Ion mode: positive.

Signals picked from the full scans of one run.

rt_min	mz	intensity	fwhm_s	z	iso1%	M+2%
16.24	478.428	2.1e1	11	-	-	-
16.24	619.583	5.1e1	15	-	-	-
16.24	571.547	2.4e1	4	-	-	-
16.25	510.491	5.0e1	5	-	-	-
16.25	146.977	4.9e1	15	-	-	-
16.25	496.476	4.3e1	8	-	-	-
16.25	583.573	3.5e1	5	-	-	-
16.25	645.604	3.2e1	4	-	-	-
16.25	482.462	2.8e1	4	-	-	-
16.25	498.893	2.2e1	6	-	-	-
16.25	742.709	2.0e1	5	-	-	-
16.26	625.616	3.7e1	4	-	-	-
16.26	597.608	3.3e1	5	-	-	-
16.26	728.678	1.9e1	4	-	-	-
16.26	509.465	1.7e1	7	-	-	-
16.26	685.622	1.6e1	6	-	-	-
16.27	716.684	3.0e1	6	-	-	-
16.27	677.674	2.9e1	11	-	-	-
16.27	111.516	2.4e1	7	-	-	-
16.28	688.651	4.5e1	4	-	-	-
16.28	520.483	3.9e1	3	-	-	-
16.28	591.559	3.9e1	4	-	-	-
16.28	611.615	2.8e1	5	-	-	-
16.28	636.148	1.9e1	4	-	-	-
16.28	470.463	1.8e1	7	-	-	-
16.29	593.568	5.7e1	7	-	-	-
16.29	560.503	5.6e1	12	-	-	-
16.29	184.982	5.4e1	6	-	-	-
16.29	658.601	4.5e1	3	-	-	-
16.29	537.514	4.4e1	4	-	-	-
16.29	551.526	4.1e1	3	-	-	-
16.29	539.531	3.9e1	10	-	-	-
16.29	678.680	3.7e1	8	-	-	-
16.29	586.520	3.4e1	4	-	-	-
16.29	680.690	3.4e1	3	-	-	-
16.29	566.876	2.6e1	4	-	-	-
16.29	513.518	2.0e1	4	-	-	-
16.29	519.449	1.8e1	6	-	-	-
16.29	141.983	1.7e1	4	-	-	-
16.29	713.674	1.5e1	6	-	-	-
16.30	621.604	5.3e1	5	-	-	-
16.30	600.540	4.4e1	7	-	-	-
16.30	688.670	3.3e1	4	-	-	-
16.30	533.467	2.5e1	3	-	-	-
16.30	671.610	1.5e1	5	-	-	-
16.30	534.492	5.3e1	14	-	-	-
16.30	665.667	3.0e1	6	-	-	-
16.31	624.628	6.5e1	16	1	52	-
16.31	157.079	6.5e1	16	-	-	-
16.31	650.642	6.2e1	11	-	-	-
16.31	648.640	6.2e1	10	-	-	-
16.31	614.557	4.9e1	11	-	-	-
16.31	676.653	4.9e1	8	-	-	-
16.31	628.568	4.6e1	2	-	-	-
16.31	553.543	4.5e1	8	-	-	-
16.31	482.461	2.7e1	7	-	-	-
16.31	336.317	2.7e1	5	-	-	-
16.31	634.859	2.2e1	4	-	-	-
16.31	657.595	2.0e1	5	-	-	-
16.31	641.584	1.9e1	4	-	-	-
16.31	107.964	1.1e1	9	-	-	-
16.32	596.600	6.2e1	6	-	-	-
16.32	572.502	3.5e1	7	-	-	-
16.32	589.536	3.2e1	9	-	-	-
16.32	704.705	2.3e1	3	-	-	-
16.32	543.558	1.2e1	4	-	-	-
16.33	520.474	5.3e1	4	-	-	-
16.33	146.981	3.7e1	5	-	-	-
16.33	703.688	1.3e1	6	-	-	-
16.34	607.578	5.8e1	8	-	-	-
16.34	510.494	5.7e1	9	-	-	-
16.34	607.280	5.4e1	4	-	-	-
16.34	595.591	4.8e1	11	-	-	-
16.34	674.639	3.9e1	6	-	-	-
16.34	647.618	3.5e1	7	-	-	-
16.34	654.618	3.4e1	5	-	-	-
16.34	528.545	2.5e1	5	-	-	-
16.34	511.488	2.4e1	3	-	-	-
16.34	702.839	2.2e1	5	-	-	-
16.34	505.437	1.4e1	6	-	-	-
16.35	619.585	4.4e1	16	-	-	-
16.35	658.619	4.4e1	4	-	-	-
16.35	567.547	4.3e1	5	-	-	-
16.35	508.474	4.3e1	4	-	-	-
16.35	525.503	3.5e1	7	-	-	-
16.35	631.575	3.1e1	6	-	-	-
16.35	688.648	3.0e1	4	-	-	-
16.35	643.582	2.6e1	8	-	-	-
16.35	712.671	1.7e1	8	-	-	-
16.35	635.621	4.2e1	7	-	-	-
16.35	617.562	3.0e1	6	-	-	-
16.35	471.329	1.9e1	4	-	-	-
16.36	602.554	6.7e1	27	-	-	-
16.36	522.496	5.7e1	7	-	-	-
16.36	496.483	4.7e1	5	-	-	-
16.36	573.502	2.7e1	8	-	-	-
16.36	696.637	2.1e1	6	-	-	-
16.36	359.230	1.1e1	4	-	-	-
16.37	540.542	5.6e1	11	1	43	-
16.37	493.442	1.6e1	8	-	-	-
16.38	609.609	4.6e1	9	-	-	-
16.38	498.486	3.2e1	3	-	-	-
16.38	691.675	2.3e1	10	-	-	-
16.38	129.988	1.7e1	4	-	-	-
16.39	494.464	3.0e1	9	-	-	-
16.39	677.674	2.9e1	11	-	-	-
16.39	603.556	2.9e1	6	-	-	-
16.39	740.687	1.5e1	4	-	-	-
16.39	458.461	1.2e1	7	-	-	-
16.40	605.573	4.5e1	13	-	-	-
16.40	574.531	4.4e1	7	-	-	-
16.40	658.611	4.2e1	7	-	-	-
16.40	441.337	4.1e1	6	-	-	-
16.40	686.642	3.6e1	7	-	-	-
16.40	670.611	3.2e1	11	-	-	-
16.40	659.615	3.2e1	5	-	-	-
16.40	587.510	2.9e1	5	-	-	-
16.40	598.509	2.2e1	5	-	-	-
16.40	507.469	1.7e1	7	-	-	-
16.41	648.628	6.7e1	4	1	62	-
16.41	596.607	5.9e1	4	-	-	-
16.41	689.657	2.5e1	4	-	-	-
16.41	485.354	2.4e1	7	-	-	-
16.41	633.600	4.9e1	20	-	-	-
16.41	498.493	4.2e1	5	-	-	-
16.41	556.555	4.1e1	3	-	-	-
16.41	569.577	4.0e1	7	-	-	-
16.41	623.618	4.0e1	15	-	-	-
16.41	546.496	3.9e1	3	-	-	-
16.41	542.556	3.5e1	4	-	-	-
16.41	639.645	2.9e1	8	-	-	-
16.41	734.776	2.1e1	3	-	-	-
16.41	583.441	2.0e1	3	-	-	-
16.41	469.922	1.9e1	8	-	-	-
16.41	170.090	1.3e1	5	-	-	-
16.41	537.910	1.2e1	4	-	-	-
16.42	651.637	3.4e1	12	-	-	-
16.42	575.527	3.2e1	5	-	-	-
16.42	143.065	2.6e1	5	-	-	-
16.42	589.527	2.5e1	2	-	-	-
16.43	536.512	6.7e1	8	-	-	-
16.43	662.648	5.9e1	15	-	-	-
16.43	581.573	5.2e1	16	-	-	-
16.43	684.632	3.0e1	13	-	-	-
16.43	572.509	2.9e1	9	-	-	-
16.43	486.497	1.9e1	5	-	-	-
16.43	470.460	1.6e1	4	-	-	-
16.43	105.953	1.5e1	9	-	-	-
16.43	721.728	1.2e1	4	-	-	-
16.44	265.963	4.7e1	12	-	-	-
16.44	526.531	4.6e1	7	-	-	-
16.44	508.474	4.5e1	5	1	45	-
16.44	635.613	4.4e1	8	-	-	-
16.44	184.984	2.9e1	8	-	-	-
16.44	140.995	2.5e1	4	-	-	-
16.44	111.518	1.1e1	3	-	-	-
16.45	567.543	4.9e1	2	-	-	-
16.45	672.626	4.4e1	7	-	-	-
16.45	143.069	2.7e1	2	-	-	-
16.45	788.606	1.6e1	5	-	-	-
16.45	369.284	1.4e1	4	-	-	-
16.46	560.502	4.5e1	8	-	-	-
16.46	496.476	3.5e1	5	-	-	-
16.46	588.541	6.6e1	16	-	-	-
16.46	593.579	4.8e1	5	-	-	-
16.46	676.660	4.6e1	9	-	-	-
16.46	553.533	3.5e1	5	-	-	-
16.46	139.987	2.4e1	13	-	-	-
16.46	559.497	2.2e1	5	-	-	-
16.46	456.441	1.4e1	4	-	-	-
16.47	506.461	2.4e1	6	-	-	-
16.47	484.476	2.2e1	3	-	-	-
16.47	533.478	2.0e1	8	-	-	-
16.47	511.489	1.9e1	4	-	-	-
16.47	838.820	1.8e1	5	-	-	-
16.48	591.560	4.5e1	11	-	-	-
16.48	629.566	2.4e1	4	-	-	-
16.48	504.435	1.9e1	3	-	-	-
16.48	483.442	1.1e1	6	-	-	-
16.49	638.643	5.3e1	4	-	-	-
16.49	265.957	5.2e1	5	-	-	-
16.49	617.570	3.9e1	3	-	-	-
16.49	482.460	2.7e1	5	-	-	-
16.49	326.874	1.8e1	6	-	-	-
16.49	401.933	1.5e1	4	-	-	-
16.50	563.524	3.4e1	5	-	-	-
16.50	539.528	3.1e1	8	-	-	-
16.50	561.505	3.0e1	16	-	-	-
16.50	575.520	2.7e1	4	-	-	-
16.50	714.673	2.1e1	5	-	-	-
16.50	143.064	2.1e1	5	-	-	-
16.50	443.320	1.7e1	4	-	-	-
16.51	524.514	6.0e1	9	-	-	-
16.51	813.497	6.0e1	4	-	-	-
16.51	658.604	5.3e1	3	-	-	-
16.51	664.658	5.0e1	14	-	-	-
16.51	690.682	3.2e1	7	-	-	-
16.51	513.511	1.8e1	5	-	-	-
16.51	397.319	6.6e1	6	-	-	-
16.51	540.533	5.4e1	4	-	-	-
16.51	621.609	4.3e1	7	-	-	-
16.51	605.581	4.1e1	9	-	-	-
16.51	702.665	2.7e1	5	-	-	-
16.51	184.981	2.4e1	6	-	-	-
16.51	511.495	2.1e1	7	-	-	-
16.51	663.472	1.7e1	5	-	-	-
16.51	102.125	1.3e1	9	-	-	-
16.52	648.627	6.5e1	5	-	-	-
16.52	630.577	5.8e1	7	-	-	-
16.52	628.573	4.3e1	11	-	-	-
16.52	146.980	3.9e1	8	-	-	-
16.52	103.956	3.1e1	10	-	-	-
16.52	478.425	1.7e1	4	-	-	-
16.53	674.639	6.2e1	13	-	-	-
16.53	512.511	5.1e1	16	-	-	-
16.53	579.558	4.8e1	7	-	-	-
16.53	577.533	4.4e1	4	-	-	-
16.53	1199.761	3.8e1	6	-	-	-
16.53	575.384	1.7e1	6	-	-	-
16.54	520.478	4.4e1	9	-	-	-
16.54	338.333	4.3e1	11	-	-	-
16.54	1215.724	2.2e1	6	1	77	-
16.54	689.668	1.9e1	7	-	-	-
16.54	527.507	1.5e1	4	-	-	-
16.55	532.475	4.0e1	6	-	-	-
16.55	560.514	4.0e1	7	-	-	-
16.55	654.615	3.7e1	4	-	-	-
16.55	498.899	3.2e1	6	-	-	-
16.55	603.562	3.1e1	4	-	-	-
16.55	112.012	2.8e1	5	-	-	-
16.55	663.454	2.7e1	4	-	-	-
16.55	634.844	2.5e1	4	-	-	-
16.55	313.234	1.8e1	6	-	-	-
16.56	602.545	6.0e1	8	-	-	-
16.56	609.607	4.6e1	4	-	-	-
16.56	547.494	2.8e1	3	-	-	-
16.56	483.463	1.3e1	4	-	-	-
16.56	752.733	1.1e1	5	-	-	-
16.56	750.741	1.1e1	2	-	-	-
16.57	551.517	4.3e1	9	-	-	-
16.57	494.461	2.4e1	6	-	-	-
16.57	490.406	1.1e1	4	-	-	-
16.57	145.955	1.1e1	4	-	-	-
16.57	359.233	1.0e1	6	-	-	-
16.57	510.487	4.4e1	6	-	-	-
16.57	659.614	2.4e1	4	-	-	-
16.57	129.984	2.3e1	13	-	-	-
16.57	707.724	1.3e1	4	-	-	-
16.57	721.730	1.0e1	4	-	-	-
16.58	630.587	5.7e1	16	-	-	-
16.58	605.574	5.2e1	17	-	-	-
16.58	687.655	2.4e1	5	-	-	-
16.58	598.510	1.9e1	5	-	-	-
16.58	838.814	1.9e1	5	-	-	-
16.58	102.088	1.7e1	5	-	-	-
16.58	107.969	1.2e1	4	-	-	-
16.59	650.649	5.4e1	6	-	-	-
16.59	565.544	3.6e1	3	-	-	-
16.59	637.641	3.1e1	5	-	-	-
16.59	613.533	2.1e1	5	-	-	-
16.60	524.502	6.2e1	6	-	-	-
16.60	509.478	2.0e1	9	-	-	-
16.60	502.411	1.6e1	5	-	-	-
16.61	624.633	5.1e1	3	-	-	-
16.61	526.517	4.5e1	7	-	-	-
16.61	661.618	2.6e1	3	-	-	-
16.61	770.818	2.5e1	5	-	-	-
16.61	572.505	2.5e1	4	-	-	-
16.61	575.399	2.3e1	4	-	-	-
16.61	605.902	1.5e1	3	-	-	-
16.61	229.132	1.3e1	8	-	-	-
16.61	709.720	1.1e1	4	-	-	-
16.62	690.685	4.4e1	5	-	-	-
16.62	678.656	3.3e1	6	-	-	-
16.62	598.602	3.0e1	7	-	-	-
16.62	671.612	2.6e1	8	-	-	-
16.62	937.557	1.4e1	3	-	-	-
16.62	715.706	1.1e1	4	-	-	-
16.62	548.508	5.3e1	13	-	-	-
16.62	565.528	4.3e1	2	-	-	-
16.62	546.497	3.8e1	4	-	-	-
16.62	512.512	3.5e1	3	-	-	-
16.62	553.543	3.3e1	2	-	-	-
16.62	597.589	3.2e1	7	-	-	-
16.62	143.066	3.2e1	10	-	-	-
16.62	645.603	2.8e1	5	-	-	-
16.62	549.501	2.2e1	4	-	-	-
16.62	738.667	1.2e1	3	-	-	-
16.63	406.327	5.9e1	16	-	-	-
16.63	576.532	5.9e1	2	-	-	-
16.63	600.545	4.3e1	10	-	-	-
16.63	591.544	4.1e1	6	-	-	-
16.63	603.554	3.6e1	12	-	-	-
16.63	589.521	3.3e1	6	-	-	-
16.63	353.295	3.3e1	5	-	-	-
16.63	511.505	2.6e1	5	-	-	-
16.63	533.464	2.6e1	4	-	-	-
16.63	313.233	2.4e1	6	-	-	-
16.63	673.639	2.4e1	7	-	-	-
16.63	716.690	2.4e1	2	-	-	-
16.63	519.462	2.2e1	7	-	-	-
16.63	421.340	1.8e1	4	-	-	-
16.63	186.140	1.6e1	3	-	-	-
16.64	496.479	3.9e1	10	-	-	-
16.64	535.492	2.8e1	10	-	-	-
16.64	484.479	2.3e1	3	-	-	-
16.65	635.625	4.1e1	8	-	-	-
16.65	485.357	3.9e1	3	-	-	-
16.65	597.607	3.6e1	7	-	-	-
16.65	615.545	2.2e1	8	-	-	-
16.65	673.867	2.0e1	5	-	-	-
16.65	401.941	1.8e1	4	-	-	-
16.65	717.709	1.2e1	4	-	-	-
16.66	660.632	5.7e1	15	-	-	-
16.66	593.568	5.1e1	4	-	-	-
16.66	619.587	3.2e1	2	-	-	-
16.66	527.528	1.8e1	3	-	-	-
16.66	105.953	1.5e1	3	-	-	-
16.66	740.659	1.1e1	4	-	-	-
16.67	674.648	4.4e1	8	-	-	-
16.67	555.552	2.8e1	9	-	-	-
16.67	663.432	1.6e1	6	-	-	-
16.67	627.555	1.4e1	3	-	-	-
16.67	724.678	1.4e1	5	-	-	-
16.68	581.560	4.7e1	5	-	-	-
16.68	664.655	4.6e1	3	-	-	-
16.68	631.586	3.3e1	4	-	-	-
16.68	587.528	2.4e1	4	-	-	-
16.68	598.504	1.9e1	5	-	-	-
16.68	567.556	4.2e1	3	-	-	-
16.68	658.620	4.1e1	4	-	-	-
16.68	498.490	3.6e1	17	-	-	-
16.68	569.572	2.9e1	5	-	-	-
16.68	521.480	2.2e1	7	-	-	-
16.69	149.019	6.2e1	4	-	-	-
16.69	429.232	3.6e1	5	-	-	-
16.69	734.776	2.8e1	6	-	-	-
16.69	549.513	2.4e1	4	-	-	-
16.69	706.690	2.4e1	4	-	-	-
16.69	531.470	1.6e1	8	-	-	-
16.70	562.530	6.4e1	4	-	-	-
16.70	576.544	5.8e1	3	-	-	-
16.70	588.531	4.8e1	6	-	-	-
16.70	611.167	4.6e1	8	-	-	-
16.70	784.547	3.0e1	4	-	-	-
16.70	436.355	1.9e1	4	-	-	-
16.70	470.469	1.5e1	10	-	-	-
16.71	610.174	6.2e1	10	-	-	-
16.71	783.559	4.4e1	4	-	-	-
16.71	609.609	4.3e1	4	-	-	-
16.71	674.635	4.1e1	6	-	-	-
16.71	514.525	2.1e1	7	-	-	-
16.71	605.871	1.9e1	5	-	-	-
16.71	544.449	1.9e1	4	-	-	-
16.71	495.465	1.6e1	4	-	-	-
16.71	516.433	1.6e1	5	-	-	-
16.72	610.607	5.5e1	7	-	-	-
16.72	662.650	5.5e1	4	-	-	-
16.72	520.468	3.9e1	3	-	-	-
16.72	690.677	3.2e1	3	-	-	-
16.72	673.620	2.6e1	3	-	-	-
16.72	561.515	2.4e1	6	-	-	-
16.72	587.506	2.2e1	4	-	-	-
16.72	447.905	1.7e1	7	-	-	-
16.72	615.141	1.7e1	3	-	-	-
16.72	766.721	1.3e1	3	-	-	-
16.73	487.356	3.0e1	4	-	-	-
16.73	626.186	1.9e1	5	-	-	-
16.73	385.282	1.8e1	4	-	-	-
16.73	497.478	1.5e1	4	-	-	-
16.73	107.966	1.2e1	8	-	-	-
16.73	265.960	6.5e1	24	-	-	-
16.73	522.500	4.9e1	5	-	-	-
16.73	635.616	4.1e1	12	-	-	-
16.73	656.591	2.9e1	7	-	-	-
16.73	509.473	2.5e1	4	-	-	-
16.73	675.659	2.4e1	6	-	-	-
16.73	654.573	2.4e1	5	-	-	-
16.73	521.463	2.3e1	4	-	-	-
16.74	600.540	4.4e1	7	-	-	-
16.74	498.888	3.6e1	6	-	-	-
16.74	566.888	3.5e1	5	-	-	-
16.74	518.457	2.8e1	8	-	-	-
16.74	689.671	2.4e1	7	-	-	-
16.74	427.281	2.2e1	4	-	-	-
16.74	705.683	2.0e1	4	-	-	-
16.74	693.675	1.9e1	4	-	-	-
16.74	716.687	1.5e1	4	-	-	-
16.75	633.608	4.0e1	3	-	-	-
16.75	581.580	3.9e1	4	-	-	-
16.75	556.565	2.7e1	7	-	-	-
16.76	579.565	4.2e1	6	-	-	-
16.76	570.578	3.1e1	5	-	-	-
16.76	698.663	2.5e1	4	-	-	-
16.77	624.619	5.6e1	7	-	-	-
16.77	560.513	4.1e1	4	-	-	-
16.77	525.515	2.9e1	4	-	-	-
16.77	589.540	2.8e1	5	-	-	-
16.77	441.317	2.5e1	5	-	-	-
16.77	494.454	2.5e1	3	-	-	-
